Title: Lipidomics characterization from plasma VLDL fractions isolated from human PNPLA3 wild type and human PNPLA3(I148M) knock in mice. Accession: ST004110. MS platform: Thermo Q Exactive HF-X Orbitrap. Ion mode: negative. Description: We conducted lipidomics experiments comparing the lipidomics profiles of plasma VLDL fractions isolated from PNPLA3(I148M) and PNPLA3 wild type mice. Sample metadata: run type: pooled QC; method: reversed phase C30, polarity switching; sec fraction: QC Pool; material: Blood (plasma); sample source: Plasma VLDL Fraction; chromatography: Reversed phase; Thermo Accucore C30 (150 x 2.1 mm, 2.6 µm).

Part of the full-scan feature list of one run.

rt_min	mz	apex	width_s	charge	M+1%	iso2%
17.99	248.9323	9.5e4	5	-	-	-
17.99	756.9456	9.3e4	19	-	-	-
18.00	692.6210	4.0e5	5	1	49	-
18.00	760.6089	1.6e5	5	-	-	-
18.00	399.9600	9.1e4	43	-	-	-
18.01	249.0099	1.3e5	3	-	-	-
18.02	225.0876	1.1e5	16	-	-	-
18.03	249.1720	1.1e5	3	-	-	-
18.04	248.8262	9.9e4	5	-	-	-
18.06	249.1200	9.4e4	18	-	-	-
18.07	248.9447	2.4e5	5	-	-	-
18.07	245.9890	1.1e5	114	-	-	-
18.07	374.9070	9.2e4	9	-	-	-
18.08	239.0595	2.4e5	6	-	-	-
18.08	313.0788	1.8e5	6	-	-	-
18.10	223.0284	1.6e5	5	-	-	-
18.10	248.9493	2.4e5	12	-	-	-
18.11	427.9716	1.9e5	9	-	-	-
18.11	667.6242	1.4e5	11	-	-	-
18.12	250.1610	1.1e5	19	-	-	-
18.12	247.7938	1.0e5	18	-	-	-
18.12	484.4461	9.7e4	11	-	-	-
18.13	288.1402	1.3e5	8	-	-	-
18.13	538.5294	1.1e5	11	-	-	-
18.13	543.0272	9.7e4	12	-	-	-
18.13	222.8782	1.2e5	5	-	-	-
18.13	425.4004	1.1e5	12	-	-	-
18.13	397.3689	1.1e5	6	-	-	-
18.13	248.8261	1.0e5	5	-	-	-
18.13	225.0949	9.0e4	6	-	-	-
18.14	570.5170	1.0e5	16	-	-	-
18.14	285.9093	9.8e4	21	-	-	-
18.15	208.0725	1.0e5	10	-	-	-
18.15	585.5348	9.8e4	3	-	-	-
18.16	741.6528	1.2e5	5	-	-	-
18.16	209.1543	1.2e5	9	-	-	-
18.16	204.9401	9.7e4	6	-	-	-
18.17	202.9286	3.3e5	7	-	-	-
18.17	248.9493	2.5e5	9	-	-	-
18.17	200.9191	1.3e5	29	-	-	-
18.17	216.9807	1.0e5	8	-	-	-
18.17	586.8380	9.2e4	24	-	-	-
18.17	734.5935	1.4e5	4	-	-	-
18.17	249.0144	1.3e5	5	-	-	-
18.17	225.0937	1.2e5	3	-	-	-
18.18	514.8937	1.0e5	35	-	-	-
18.18	349.8752	9.2e4	23	-	-	-
18.19	248.9446	3.6e5	17	-	-	-
18.19	248.9368	1.8e5	6	-	-	-
18.20	229.9056	1.4e5	7	-	-	-
18.28	288.9355	9.0e4	51	-	-	-
18.30	248.7762	9.7e4	3	-	-	-
18.33	249.0232	1.3e5	50	-	-	-
18.35	794.9513	1.7e5	8	-	-	-
18.35	346.8721	9.0e4	4	-	-	-
18.36	838.9483	1.1e5	15	-	-	-
18.36	249.4400	1.0e5	3	-	-	-
18.36	861.6992	1.5e5	8	-	-	-
18.36	856.6890	1.4e5	6	1	63	-
18.37	301.5253	9.3e4	7	-	-	-
18.38	239.0594	2.2e5	6	-	-	-
18.38	280.0898	9.5e4	21	-	-	-
18.38	250.9642	9.4e4	19	-	-	-
18.39	248.8270	1.2e5	23	-	-	-
18.39	223.0285	1.0e5	6	-	-	-
18.40	313.0786	1.1e5	6	-	-	-
18.42	249.0097	1.7e5	5	-	-	-
18.46	1126.8511	1.1e5	5	1	50	-
18.47	1079.8596	1.7e5	5	1	73	-
18.47	248.9493	2.5e5	32	-	-	-
18.48	296.9818	1.7e5	22	-	-	-
18.48	1125.8498	1.4e5	6	-	-	-
18.50	991.9039	1.3e5	8	-	-	-
18.51	656.8236	9.2e4	20	-	-	-
18.52	514.8937	1.1e5	90	-	-	-
18.53	345.9829	9.1e4	5	-	-	-
18.54	225.0938	1.2e5	3	-	-	-
18.55	427.9716	2.1e5	10	-	-	-
18.56	500.9065	1.2e5	8	-	-	-
18.56	484.4461	9.6e4	9	-	-	-
18.56	248.9971	3.5e5	9	-	-	-
18.56	249.0097	1.7e5	5	-	-	-
18.56	482.4665	1.7e5	7	-	-	-
18.56	492.8559	9.6e4	9	-	-	-
18.56	397.3690	9.6e4	8	-	-	-
18.56	456.8980	9.2e4	11	-	-	-
18.57	202.9287	2.9e5	7	-	-	-
18.57	248.9370	2.0e5	7	-	-	-
18.57	542.8550	9.6e4	7	-	-	-
18.57	411.3852	9.3e4	13	-	-	-
18.58	525.4903	2.3e5	11	-	-	-
18.58	581.5536	1.7e5	6	-	-	-
18.58	554.8739	1.4e5	11	-	-	-
18.58	536.8641	1.4e5	9	-	-	-
18.58	466.9446	1.2e5	9	-	-	-
18.59	743.5956	9.3e4	9	-	-	-
18.59	679.6621	9.0e4	16	-	-	-
18.61	222.8782	1.3e5	7	-	-	-
18.61	543.0274	1.2e5	9	-	-	-
18.63	249.2135	1.4e5	22	-	-	-
18.64	225.0992	9.8e4	4	-	-	-
18.65	239.0595	1.6e5	9	-	-	-
18.66	248.8261	9.3e4	5	-	-	-
18.66	225.0942	1.1e5	7	-	-	-
18.66	666.8545	9.3e4	21	-	-	-
18.67	249.0103	1.2e5	3	-	-	-
18.68	680.6210	1.4e5	6	-	-	-
18.70	264.9343	1.1e5	38	-	-	-
18.71	384.9488	1.5e5	18	-	-	-
18.71	296.9819	1.1e5	20	-	-	-
18.73	248.9365	2.0e5	6	-	-	-
18.76	838.9481	1.1e5	18	-	-	-
18.77	248.7300	2.3e5	7	-	-	-
18.82	249.1197	1.1e5	48	-	-	-
18.83	317.9657	9.6e4	4	-	-	-
18.83	756.9453	1.0e5	17	-	-	-
18.91	225.1017	9.2e4	2	-	-	-
18.92	239.0594	1.6e5	6	-	-	-
18.92	313.0787	9.7e4	7	-	-	-
18.93	482.4667	1.3e5	6	-	-	-
18.93	332.0559	1.1e5	6	-	-	-
18.93	249.1161	1.1e5	10	-	-	-
18.93	526.4741	9.5e4	35	-	-	-
18.93	542.8551	9.4e4	9	-	-	-
18.93	508.8943	9.2e4	4	-	-	-
18.93	695.6554	1.4e5	21	-	-	-
18.94	288.1401	1.6e5	5	-	-	-
18.94	472.9361	1.4e5	6	-	-	-
18.94	294.1793	1.3e5	8	-	-	-
18.94	375.1640	1.2e5	7	-	-	-
18.94	278.1109	1.0e5	7	-	-	-
18.95	202.9287	3.1e5	8	-	-	-
18.95	482.9577	1.4e5	9	-	-	-
18.95	248.8302	1.2e5	50	-	-	-
18.95	389.0781	1.2e5	9	-	-	-
18.95	343.1741	1.2e5	6	-	-	-
18.95	762.6037	9.5e4	11	-	-	-
18.95	216.9806	9.2e4	7	-	-	-
18.96	553.5229	2.4e5	8	1	44	-
18.96	540.5088	1.9e5	24	1	28	-
18.96	496.4825	1.8e5	14	1	42	-
18.96	262.9895	1.1e5	38	-	-	-
18.96	566.5603	9.2e4	20	-	-	-
18.97	222.8782	1.1e5	6	-	-	-
18.97	458.8947	1.0e5	12	-	-	-
18.97	609.5856	9.4e4	12	-	-	-
18.99	246.9775	9.6e4	37	-	-	-
19.00	428.9636	1.1e5	19	-	-	-
19.03	249.0098	1.6e5	3	-	-	-
19.05	296.9819	1.2e5	11	-	-	-
19.05	248.9322	9.4e4	6	-	-	-
19.07	357.1155	9.6e4	3	-	-	-
19.08	656.8240	9.0e4	16	-	-	-
19.11	762.6247	2.0e5	3	-	-	-
19.13	266.9103	9.0e4	44	-	-	-
19.14	838.9483	1.1e5	15	-	-	-
19.20	384.9487	1.5e5	15	-	-	-
19.23	260.9161	1.0e5	19	-	-	-
19.24	249.0097	1.6e5	13	-	-	-
19.24	248.9365	1.7e5	11	-	-	-
19.24	414.1248	9.4e4	15	-	-	-
19.24	588.8350	9.1e4	10	-	-	-
19.25	554.5251	1.2e5	13	-	-	-
19.26	329.1585	1.2e5	20	-	-	-
19.26	225.1015	1.1e5	24	-	-	-
19.26	220.8774	9.4e4	8	-	-	-
19.27	202.9287	2.9e5	8	-	-	-
19.27	361.0824	2.8e5	206	1	19	-
19.27	554.8743	1.6e5	7	-	-	-
19.27	860.5913	1.4e5	21	-	-	-
19.27	609.5639	9.4e4	4	-	-	-
19.27	310.9312	2.7e5	261	-	-	-
19.27	315.1423	9.0e4	11	-	-	-
19.28	237.0757	1.2e5	29	-	-	-
19.28	275.0345	9.9e4	39	-	-	-
19.28	292.0903	9.5e4	12	-	-	-
19.29	762.6028	1.0e5	10	-	-	-
19.29	278.1109	9.7e4	19	-	-	-
19.31	238.0076	9.9e4	11	-	-	-
19.34	401.0985	1.1e5	11	-	-	-
19.35	249.0096	1.6e5	3	-	-	-
19.35	264.9342	9.1e4	13	-	-	-
19.39	248.8268	1.1e5	26	-	-	-
19.40	248.7300	2.6e5	5	-	-	-
19.40	838.9487	1.3e5	12	-	-	-
19.40	248.9323	9.5e4	7	-	-	-
19.41	620.8650	1.5e5	14	-	-	-
19.41	536.9295	1.1e5	9	-	-	-
19.42	296.9818	1.1e5	12	-	-	-
19.46	225.8969	9.3e4	42	-	-	-
19.47	225.1049	9.1e4	4	-	-	-
19.52	248.9446	3.1e5	7	-	-	-
19.53	249.0142	1.3e5	7	-	-	-
19.53	275.0345	1.0e5	15	-	-	-
19.53	225.1053	1.0e5	4	-	-	-
19.54	743.5959	9.6e4	6	-	-	-
19.54	220.8775	9.6e4	14	-	-	-
19.55	236.1055	1.3e5	7	-	-	-
19.55	794.9513	1.3e5	12	-	-	-
19.55	294.1792	1.0e5	64	-	-	-
